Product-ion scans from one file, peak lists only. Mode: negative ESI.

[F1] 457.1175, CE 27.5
<peaks>
[96.960,1.00]
[457.117,0.66]
[260.036,0.14]
[137.024,0.12]
[95.952,0.09]
[79.957,0.06]
[110.976,0.05]
[259.028,0.04]
[59.014,0.04]
</peaks>

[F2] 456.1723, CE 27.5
<peaks>
[61.988,1.00]
[137.024,0.05]
</peaks>

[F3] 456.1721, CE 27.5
<peaks>
[61.988,1.00]
</peaks>

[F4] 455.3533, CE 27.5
<peaks>
[455.353,1.00]
</peaks>

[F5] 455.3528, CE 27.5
<peaks>
[455.353,1.00]
[69.332,0.02]
[407.331,0.01]
</peaks>

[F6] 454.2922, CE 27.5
<peaks>
[61.988,1.00]
</peaks>

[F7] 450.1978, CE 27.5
<peaks>
[61.988,1.00]
</peaks>

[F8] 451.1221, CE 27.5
<peaks>
[108.902,1.00]
[451.122,0.04]
[415.145,0.04]
</peaks>

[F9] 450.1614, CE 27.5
<peaks>
[61.988,1.00]
[387.166,0.54]
[59.014,0.18]
[89.025,0.05]
[71.014,0.04]
[388.169,0.04]
</peaks>

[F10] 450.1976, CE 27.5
<peaks>
[61.988,1.00]
[59.014,0.04]
</peaks>

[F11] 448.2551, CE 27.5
<peaks>
[61.988,1.00]
[78.959,0.56]
[152.996,0.21]
[149.001,0.14]
[80.975,0.07]
[62.964,0.06]
[385.178,0.06]
[59.014,0.05]
[355.166,0.04]
[96.970,0.04]
[153.999,0.03]
</peaks>

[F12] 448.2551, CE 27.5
<peaks>
[61.988,1.00]
[152.996,0.16]
[78.959,0.09]
[59.014,0.04]
</peaks>

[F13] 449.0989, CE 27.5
<peaks>
[61.988,1.00]
[389.165,0.04]
</peaks>

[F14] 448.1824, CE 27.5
<peaks>
[61.988,1.00]
[59.014,0.07]
[286.044,0.04]
</peaks>

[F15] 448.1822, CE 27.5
<peaks>
[61.988,1.00]
[59.014,0.11]
</peaks>

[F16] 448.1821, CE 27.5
<peaks>
[61.988,1.00]
[59.014,0.18]
</peaks>

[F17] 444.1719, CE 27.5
<peaks>
[61.988,1.00]
[59.014,0.09]
[209.118,0.06]
[71.014,0.05]
[328.090,0.05]
[161.045,0.03]
[265.108,0.03]
</peaks>

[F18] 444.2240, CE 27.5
<peaks>
[61.988,1.00]
[96.960,0.08]
[59.014,0.04]
</peaks>

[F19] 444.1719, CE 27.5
<peaks>
[61.988,1.00]
[59.014,0.09]
[209.118,0.06]
[71.014,0.05]
[328.090,0.05]
[161.045,0.03]
[265.108,0.03]
</peaks>

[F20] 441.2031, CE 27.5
<peaks>
[441.203,1.00]
[254.155,0.09]
[294.150,0.06]
[384.132,0.03]
[348.195,0.03]
[278.118,0.02]
[101.061,0.02]
[333.172,0.02]
[65.998,0.02]
[280.170,0.02]
[350.179,0.01]
[196.113,0.01]
[381.204,0.01]
[96.960,0.01]
</peaks>

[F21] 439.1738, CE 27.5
<peaks>
[96.960,1.00]
[439.175,0.22]
[59.014,0.07]
[61.988,0.04]
[71.014,0.04]
[195.066,0.04]
</peaks>

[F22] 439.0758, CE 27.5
<peaks>
[96.960,1.00]
</peaks>

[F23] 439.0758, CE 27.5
<peaks>
[96.960,1.00]
</peaks>

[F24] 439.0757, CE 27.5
<peaks>
[96.960,1.00]
</peaks>

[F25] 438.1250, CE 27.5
<peaks>
[61.988,1.00]
[96.960,0.33]
</peaks>

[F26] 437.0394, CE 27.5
<peaks>
[96.960,1.00]
[177.019,0.07]
[274.987,0.05]
</peaks>

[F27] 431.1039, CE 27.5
<peaks>
[88.988,1.00]
[60.993,0.14]
</peaks>

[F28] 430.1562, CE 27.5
<peaks>
[61.988,1.00]
[59.014,0.05]
</peaks>

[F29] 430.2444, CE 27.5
<peaks>
[61.988,1.00]
[96.960,0.97]
[99.926,0.11]
[59.014,0.10]
[70.040,0.06]
[118.900,0.06]
[394.144,0.05]
[268.038,0.04]
[134.895,0.03]
</peaks>

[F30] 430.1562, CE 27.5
<peaks>
[61.988,1.00]
</peaks>

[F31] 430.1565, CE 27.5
<peaks>
[61.988,1.00]
</peaks>

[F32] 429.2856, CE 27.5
<peaks>
[59.014,1.00]
[96.960,0.11]
[61.988,0.04]
</peaks>

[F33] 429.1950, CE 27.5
<peaks>
[115.921,1.00]
[429.195,0.06]
[116.929,0.06]
[99.926,0.06]
[100.934,0.05]
[116.921,0.05]
[172.955,0.05]
</peaks>

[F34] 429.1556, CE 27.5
<peaks>
[96.960,1.00]
</peaks>

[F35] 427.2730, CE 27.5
<peaks>
[96.960,1.00]
</peaks>

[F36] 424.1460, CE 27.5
<peaks>
[61.988,1.00]
[199.097,0.15]
[155.108,0.07]
</peaks>

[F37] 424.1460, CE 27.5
<peaks>
[61.988,1.00]
[199.097,0.14]
[155.108,0.07]
</peaks>

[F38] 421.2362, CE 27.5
<peaks>
[403.249,1.00]
[233.154,0.77]
[125.097,0.19]
[88.988,0.19]
[61.988,0.17]
[404.250,0.14]
[331.260,0.10]
[251.164,0.09]
[385.237,0.09]
[355.734,0.08]
[117.871,0.07]
</peaks>

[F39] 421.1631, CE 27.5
<peaks>
[421.163,1.00]
[377.180,0.11]
[59.014,0.08]
[404.753,0.05]
[146.942,0.04]
[140.029,0.04]
</peaks>

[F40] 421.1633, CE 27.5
<peaks>
[421.163,1.00]
[377.180,0.11]
[172.934,0.05]
[322.794,0.05]
[214.827,0.05]
[141.138,0.05]
</peaks>

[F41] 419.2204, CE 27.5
<peaks>
[61.988,1.00]
[59.014,0.88]
[96.960,0.67]
[194.928,0.55]
[152.917,0.33]
[359.048,0.24]
[346.081,0.22]
[249.744,0.21]
[50.964,0.20]
[62.013,0.17]
</peaks>

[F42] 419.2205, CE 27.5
<peaks>
[59.014,1.00]
[337.237,0.04]
</peaks>

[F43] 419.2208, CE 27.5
<peaks>
[61.988,1.00]
[59.014,0.42]
[81.085,0.25]
[96.960,0.21]
[283.051,0.21]
[67.978,0.19]
[239.840,0.18]
[188.825,0.18]
[214.944,0.17]
</peaks>

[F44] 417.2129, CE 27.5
<peaks>
[59.014,1.00]
</peaks>

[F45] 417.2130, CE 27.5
<peaks>
[59.014,1.00]
</peaks>

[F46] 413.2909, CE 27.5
<peaks>
[59.014,1.00]
</peaks>

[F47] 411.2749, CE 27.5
<peaks>
[59.014,1.00]
</peaks>

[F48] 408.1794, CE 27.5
<peaks>
[61.988,1.00]
[59.014,0.03]
</peaks>

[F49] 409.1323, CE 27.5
<peaks>
[116.929,1.00]
[99.926,0.70]
[409.132,0.55]
[115.921,0.37]
[322.051,0.24]
[61.988,0.12]
[117.929,0.04]
[323.054,0.03]
[100.926,0.03]
[391.125,0.03]
</peaks>

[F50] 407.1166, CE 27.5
<peaks>
[116.929,1.00]
[99.926,0.57]
[407.117,0.55]
[115.921,0.50]
[61.988,0.08]
[117.929,0.05]
[59.014,0.04]
[209.118,0.04]
</peaks>

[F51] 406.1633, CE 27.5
<peaks>
[61.988,1.00]
</peaks>

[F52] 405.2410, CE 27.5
<peaks>
[61.988,1.00]
[59.014,0.81]
[329.212,0.41]
[291.196,0.30]
[94.925,0.27]
[96.960,0.21]
[237.148,0.21]
[88.988,0.19]
[286.006,0.18]
[218.188,0.18]
[76.012,0.16]
</peaks>

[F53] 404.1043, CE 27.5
<peaks>
[61.988,1.00]
</peaks>

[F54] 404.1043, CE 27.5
<peaks>
[61.988,1.00]
</peaks>

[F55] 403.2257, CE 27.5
<peaks>
[59.014,1.00]
[96.960,0.41]
[79.957,0.22]
[61.988,0.14]
[94.925,0.08]
[192.043,0.07]
[133.030,0.04]
[72.993,0.04]
[95.952,0.03]
[97.029,0.03]
</peaks>

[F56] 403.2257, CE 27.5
<peaks>
[96.960,1.00]
[59.014,0.79]
[79.957,0.72]
[61.988,0.42]
[192.042,0.20]
[191.038,0.09]
[94.925,0.09]
[306.110,0.07]
[133.029,0.06]
[303.027,0.05]
[215.889,0.04]
[258.189,0.04]
[129.093,0.04]
</peaks>

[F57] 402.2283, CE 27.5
<peaks>
[61.988,1.00]
[59.014,0.09]
[163.113,0.06]
[339.232,0.05]
[148.934,0.04]
[231.155,0.04]
[210.031,0.04]
[228.113,0.03]
[50.057,0.03]
</peaks>

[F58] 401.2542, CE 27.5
<peaks>
[59.014,1.00]
</peaks>

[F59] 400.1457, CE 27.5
<peaks>
[61.988,1.00]
[341.109,0.10]
[59.014,0.06]
[89.024,0.05]
[71.014,0.04]
</peaks>

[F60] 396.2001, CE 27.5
<peaks>
[61.988,1.00]
[396.200,0.05]
</peaks>

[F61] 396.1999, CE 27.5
<peaks>
[61.988,1.00]
[396.200,0.06]
</peaks>

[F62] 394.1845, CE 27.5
<peaks>
[61.988,1.00]
[394.184,0.04]
</peaks>

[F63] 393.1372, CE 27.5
<peaks>
[99.926,1.00]
[116.929,0.90]
[115.921,0.63]
[375.127,0.37]
[393.138,0.28]
[376.128,0.06]
[100.934,0.06]
[100.926,0.05]
[389.106,0.05]
[117.929,0.04]
[61.988,0.03]
[306.056,0.03]
[371.096,0.03]
</peaks>

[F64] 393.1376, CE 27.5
<peaks>
[116.929,1.00]
[393.138,0.64]
[99.926,0.62]
[115.921,0.39]
[375.126,0.12]
[61.988,0.11]
[117.929,0.05]
[59.014,0.05]
[100.926,0.04]
[293.212,0.04]
[389.106,0.04]
[139.113,0.04]
</peaks>

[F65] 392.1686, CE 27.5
<peaks>
[61.988,1.00]
[392.170,0.04]
</peaks>

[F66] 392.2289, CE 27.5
<peaks>
[61.988,1.00]
[59.014,0.10]
</peaks>

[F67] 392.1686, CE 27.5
<peaks>
[61.988,1.00]
[392.169,0.03]
</peaks>

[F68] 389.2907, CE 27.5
<peaks>
[59.014,1.00]
</peaks>

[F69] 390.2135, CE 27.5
<peaks>
[61.988,1.00]
</peaks>

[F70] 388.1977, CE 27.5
<peaks>
[61.988,1.00]
</peaks>

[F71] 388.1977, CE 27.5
<peaks>
[61.988,1.00]
</peaks>

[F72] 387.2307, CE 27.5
<peaks>
[59.014,1.00]
[315.195,0.47]
[271.206,0.34]
[369.245,0.22]
[61.988,0.21]
[235.849,0.16]
[98.037,0.14]
[116.868,0.13]
</peaks>

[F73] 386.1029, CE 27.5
<peaks>
[289.038,1.00]
[290.041,0.10]
[261.043,0.04]
</peaks>

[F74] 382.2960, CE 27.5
<peaks>
[59.014,1.00]
</peaks>

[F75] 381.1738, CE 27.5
<peaks>
[116.929,1.00]
[381.173,0.80]
[96.960,0.68]
[99.926,0.61]
[115.921,0.33]
[79.957,0.09]
[117.929,0.06]
[122.976,0.04]
[100.926,0.04]
</peaks>

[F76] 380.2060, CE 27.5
<peaks>
[61.988,1.00]
[380.205,0.08]
</peaks>

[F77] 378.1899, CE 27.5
<peaks>
[61.988,1.00]
</peaks>

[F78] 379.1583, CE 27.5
<peaks>
[116.929,1.00]
[99.926,0.71]
[379.158,0.65]
[115.921,0.35]
[117.929,0.06]
[100.926,0.04]
</peaks>

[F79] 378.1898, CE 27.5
<peaks>
[61.988,1.00]
[378.189,0.05]
</peaks>

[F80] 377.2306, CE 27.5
<peaks>
[295.228,1.00]
[377.230,0.39]
[277.217,0.31]
[59.014,0.26]
[171.103,0.26]
[296.232,0.10]
[317.209,0.08]
[278.221,0.03]
</peaks>

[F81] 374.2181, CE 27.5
<peaks>
[61.988,1.00]
</peaks>

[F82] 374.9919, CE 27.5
<peaks>
[217.003,1.00]
[59.014,0.71]
[174.992,0.26]
[374.992,0.07]
[218.006,0.04]
</peaks>

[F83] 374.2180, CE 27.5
<peaks>
[61.988,1.00]
[59.014,0.06]
[217.003,0.04]
</peaks>

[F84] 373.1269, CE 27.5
<peaks>
[373.126,1.00]
[59.014,0.25]
[337.149,0.25]
[149.048,0.16]
[61.988,0.15]
[153.019,0.14]
[150.056,0.12]
[66.914,0.09]
[351.783,0.08]
[89.024,0.08]
[60.089,0.07]
</peaks>

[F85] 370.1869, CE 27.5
<peaks>
[61.988,1.00]
[121.030,0.12]
</peaks>

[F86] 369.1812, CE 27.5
<peaks>
[369.181,1.00]
[311.223,0.36]
[211.134,0.08]
[293.211,0.06]
[269.080,0.05]
[197.118,0.04]
[171.102,0.04]
[312.226,0.04]
[59.014,0.04]
[129.092,0.03]
[233.117,0.03]
[199.134,0.02]
[333.205,0.02]
[57.034,0.02]
</peaks>

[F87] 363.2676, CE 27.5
<peaks>
[59.014,1.00]
[96.960,0.81]
[295.227,0.54]
[265.148,0.22]
[61.988,0.17]
[346.066,0.17]
[350.945,0.15]
</peaks>

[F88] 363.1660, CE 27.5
<peaks>
[59.014,1.00]
</peaks>

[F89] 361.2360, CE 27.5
<peaks>
[279.233,1.00]
[361.236,0.25]
[59.014,0.20]
[280.236,0.12]
</peaks>

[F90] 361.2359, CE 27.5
<peaks>
[279.233,1.00]
[361.236,0.25]
[59.014,0.21]
[280.236,0.11]
</peaks>

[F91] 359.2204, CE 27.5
<peaks>
[277.217,1.00]
[359.221,0.22]
[59.014,0.22]
[278.221,0.11]
</peaks>

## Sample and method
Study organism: Boehmeria nivea
Instrument: Q Exactive
Data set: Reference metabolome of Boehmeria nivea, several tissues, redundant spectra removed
